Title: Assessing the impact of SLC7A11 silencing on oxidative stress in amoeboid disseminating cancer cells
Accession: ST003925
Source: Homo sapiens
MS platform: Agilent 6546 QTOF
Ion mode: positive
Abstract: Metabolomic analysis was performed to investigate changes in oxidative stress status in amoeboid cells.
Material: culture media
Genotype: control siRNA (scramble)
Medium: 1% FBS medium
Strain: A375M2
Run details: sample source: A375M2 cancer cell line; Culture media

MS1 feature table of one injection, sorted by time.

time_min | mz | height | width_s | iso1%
9.74 | 240.120 | 3.2e4 | 5 | -
9.74 | 746.199 | 1.2e4 | 7 | -
9.74 | 802.215 | 1.1e4 | 4 | -
9.74 | 802.615 | 1.1e4 | 4 | -
9.74 | 213.071 | 1.0e4 | 8 | -
9.74 | 802.414 | 8.4e3 | 4 | -
9.74 | 407.023 | 8.1e3 | 10 | -
9.74 | 930.890 | 7.9e3 | 5 | -
9.74 | 701.484 | 7.7e3 | 6 | -
9.74 | 235.072 | 7.6e3 | 4 | -
9.74 | 375.061 | 7.1e3 | 4 | -
9.74 | 931.089 | 7.0e3 | 4 | -
9.74 | 194.116 | 6.9e3 | 4 | -
9.74 | 767.242 | 6.9e3 | 5 | -
9.74 | 934.639 | 6.6e3 | 5 | 126
9.74 | 766.956 | 6.5e3 | 6 | -
9.74 | 760.119 | 6.2e3 | 17 | -
9.76 | 464.169 | 2.3e4 | 5 | 24
9.76 | 706.208 | 2.2e4 | 10 | 39
9.76 | 701.234 | 1.1e4 | 5 | -
9.76 | 565.155 | 7.7e3 | 11 | -
9.76 | 701.360 | 6.7e3 | 7 | -
9.76 | 438.136 | 6.6e3 | 27 | -
9.76 | 1002.767 | 6.2e3 | 5 | -
9.78 | 621.210 | 2.1e4 | 6 | 31
9.78 | 212.087 | 2.0e4 | 5 | -
9.78 | 570.323 | 1.6e4 | 5 | -
9.78 | 446.159 | 1.3e4 | 5 | -
9.78 | 316.976 | 1.3e4 | 5 | -
9.78 | 247.072 | 1.2e4 | 15 | -
9.78 | 322.993 | 9.7e3 | 5 | -
9.78 | 973.032 | 6.3e3 | 12 | -
9.79 | 619.409 | 4.4e4 | 5 | 28
9.79 | 283.072 | 2.4e4 | 10 | -
9.79 | 169.074 | 2.0e4 | 5 | -
9.79 | 528.273 | 2.0e4 | 5 | 28
9.79 | 882.651 | 1.0e4 | 5 | -
9.79 | 769.723 | 8.4e3 | 4 | -
9.79 | 735.546 | 8.4e3 | 5 | 70
9.79 | 882.840 | 7.7e3 | 6 | -
